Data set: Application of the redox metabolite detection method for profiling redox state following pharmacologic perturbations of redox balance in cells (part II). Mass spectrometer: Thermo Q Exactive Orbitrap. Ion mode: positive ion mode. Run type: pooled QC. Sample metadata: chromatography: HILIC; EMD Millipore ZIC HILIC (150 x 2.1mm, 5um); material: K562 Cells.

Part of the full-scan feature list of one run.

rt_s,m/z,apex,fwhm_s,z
862,132.102,6.2e4,131,-
862,86.060,6.0e4,31,-
862,317.047,5.7e4,13,-
864,219.082,7.8e5,26,1
864,462.146,1.1e5,282,-
864,231.076,9.8e4,11,-
864,235.047,9.6e4,13,-
864,237.080,9.4e4,15,-
864,333.024,8.0e4,20,-
864,235.056,7.6e4,15,-
864,330.008,7.5e4,271,-
864,537.165,7.4e4,269,-
864,125.090,7.1e4,105,-
864,484.975,6.3e4,42,-
864,98.984,5.8e4,37,-
864,276.074,5.6e4,26,-
864,100.076,5.0e4,13,-
866,317.059,3.3e5,20,-
866,241.064,1.2e5,17,-
866,339.041,1.2e5,17,-
866,710.363,1.1e5,20,-
866,136.021,1.1e5,271,-
866,325.143,8.3e4,271,-
866,120.055,5.6e4,265,-
869,710.506,1.1e5,13,-
869,259.075,1.1e5,20,-
869,714.474,9.6e4,11,-
869,175.102,7.3e4,13,-
869,253.058,6.7e4,20,-
869,90.091,5.1e4,42,-
871,383.399,1.2e5,123,-
871,779.608,1.2e5,13,-
871,203.183,9.0e4,269,-
871,304.247,8.4e4,269,-
871,421.334,6.5e4,204,-
871,448.362,5.8e4,20,-
871,319.029,5.2e4,9,-
871,372.065,4.9e4,125,-
873,252.163,1.5e5,24,-
873,828.421,1.4e5,7,-
873,723.972,6.6e4,9,-
873,325.046,6.1e4,17,-
873,265.179,5.3e4,81,-
873,120.102,5.3e4,162,-
873,212.086,5.0e4,20,-
873,285.199,5.0e4,101,-
875,328.011,9.7e4,278,-
875,313.175,8.8e4,263,-
875,362.984,6.5e4,83,-
875,212.084,6.2e4,20,-
877,241.154,1.1e5,271,-
877,175.058,7.6e4,13,-
877,220.133,7.1e4,260,-
877,172.097,5.6e4,59,-
879,341.002,7.0e4,70,-
879,132.065,6.0e4,256,-
879,538.162,5.7e4,50,-
879,132.077,4.9e4,46,-
882,779.697,5.1e4,9,-
884,146.159,5.5e4,15,-
884,158.913,4.9e4,81,-
886,828.087,7.4e4,13,-
886,177.957,6.2e4,190,-
886,521.064,5.7e4,22,-
886,150.027,5.1e4,35,-
886,684.200,4.9e4,31,-
888,212.105,5.8e4,13,-
890,266.966,8.5e4,111,-
890,139.050,6.4e4,252,-
890,179.990,5.4e4,219,-
890,384.966,5.1e4,85,-
893,122.096,7.0e4,133,-
893,434.334,5.0e4,26,-
895,262.906,1.2e5,123,-
895,284.888,5.4e4,103,-
895,123.117,5.0e4,33,-
895,201.972,4.9e4,22,-
897,142.948,4.2e5,215,-
897,203.006,7.9e4,193,-
897,238.180,6.1e4,258,-
899,621.568,1.1e5,33,-
899,714.474,9.5e4,7,-
899,709.647,7.8e4,35,-
899,827.921,6.6e4,13,-
899,212.105,6.5e4,11,-
899,146.171,6.3e4,9,-
899,714.893,5.5e4,13,-
899,177.113,5.3e4,33,-
899,290.268,5.1e4,245,-
901,146.160,5.5e4,15,-
904,177.039,7.4e4,258,-
904,239.932,7.0e4,160,-
904,828.088,7.0e4,24,-
906,123.040,1.5e5,260,-
906,217.950,1.1e5,201,-
906,659.823,5.7e4,9,-
908,146.159,6.0e4,42,-
908,212.084,5.3e4,44,-
910,176.923,6.8e4,184,-
912,212.105,4.9e4,11,-
915,146.980,9.3e4,230,-
915,198.905,8.6e4,230,-
917,238.898,7.0e4,232,-
917,714.726,6.6e4,11,-
917,168.147,5.8e4,241,-
919,710.363,8.6e4,31,-
921,212.105,5.0e4,13,-
925,218.984,9.6e4,197,-
932,146.159,6.2e4,20,-
934,828.087,6.6e4,15,-
934,741.197,4.8e4,9,-
936,430.000,2.1e5,24,-
936,169.133,6.9e4,258,-
936,174.128,5.3e4,180,-
939,456.937,5.8e4,20,-
943,714.808,6.7e4,11,-
945,367.005,5.7e4,31,-
945,709.646,4.8e4,11,-
952,621.568,9.6e4,50,-
952,146.159,6.2e4,15,-
952,222.920,5.0e4,120,-
954,129.138,1.1e6,42,-
956,621.317,1.2e5,9,-
956,146.171,6.0e4,18,-
956,220.925,5.8e4,147,-
958,284.196,3.3e5,258,-
958,212.105,6.0e4,11,-
960,710.363,8.7e4,42,-
963,621.442,1.2e5,39,-
963,205.086,8.0e4,269,-
963,621.192,7.6e4,33,-
963,146.159,6.8e4,9,-
963,212.084,5.6e4,46,-
963,166.107,5.3e4,258,-
965,151.096,8.3e4,230,-
965,150.112,7.7e4,265,-
965,138.102,7.3e4,225,-
967,621.317,1.0e5,13,-
967,367.181,7.2e4,66,-
969,212.105,5.1e4,11,-
971,709.790,8.9e4,39,-
971,139.018,7.9e4,215,-
971,538.162,5.0e4,208,-
976,98.984,5.0e4,151,-
978,146.171,4.9e4,11,-
982,352.259,5.3e4,31,-
987,270.148,5.6e4,31,-
989,828.087,4.9e4,31,-
1002,125.036,4.8e4,228,-
1006,129.138,9.6e5,9,-
1006,233.967,6.4e4,140,-
1006,212.105,5.0e4,13,-
1009,158.165,1.1e6,131,-
1011,96.957,5.8e4,232,-
1011,153.091,4.8e4,204,-
1015,159.168,1.0e5,105,-
1015,428.275,7.4e4,250,-
1017,119.085,1.2e5,112,-
1017,710.362,7.9e4,15,-
1017,146.160,5.1e4,13,-
1026,146.159,6.4e4,22,-
1031,212.105,5.8e4,13,-
1033,191.164,1.1e5,273,-
1033,125.071,9.4e4,271,-
1037,146.159,6.1e4,33,-
1042,621.442,9.1e4,15,-
1042,274.944,5.9e4,188,-
1044,197.017,8.5e4,134,-
1046,297.959,6.3e4,206,-
1055,198.001,9.4e4,177,-
1055,260.880,6.5e4,239,-
1055,621.568,5.0e4,11,-
1057,152.047,8.3e5,271,1
1057,124.087,5.9e5,211,-
1057,214.099,7.9e4,131,-
1057,212.105,6.8e4,20,-
1057,621.192,6.5e4,11,-
1057,212.084,6.5e4,127,-
1057,285.199,5.2e4,103,-
1057,131.162,5.0e4,74,-
1059,273.959,5.8e4,109,-
1059,374.903,5.2e4,169,-
1061,709.790,1.1e5,31,-
1061,143.107,6.3e4,254,-
1061,621.317,6.1e4,26,-
1063,219.982,7.4e4,162,-
1063,146.171,6.3e4,20,-
1063,172.133,6.0e4,201,-
1068,154.044,2.7e5,269,-
1068,458.689,9.9e4,90,-
1068,828.253,5.2e4,22,-
1070,291.639,4.9e4,11,-
1072,240.142,1.1e5,263,-
1072,128.070,5.7e4,260,-
1077,414.005,6.6e4,79,-
1077,459.190,5.2e4,18,-
1079,143.039,2.3e5,223,-
1079,119.085,1.1e5,9,-
1083,146.159,5.3e4,15,-
1085,710.362,6.3e4,15,-
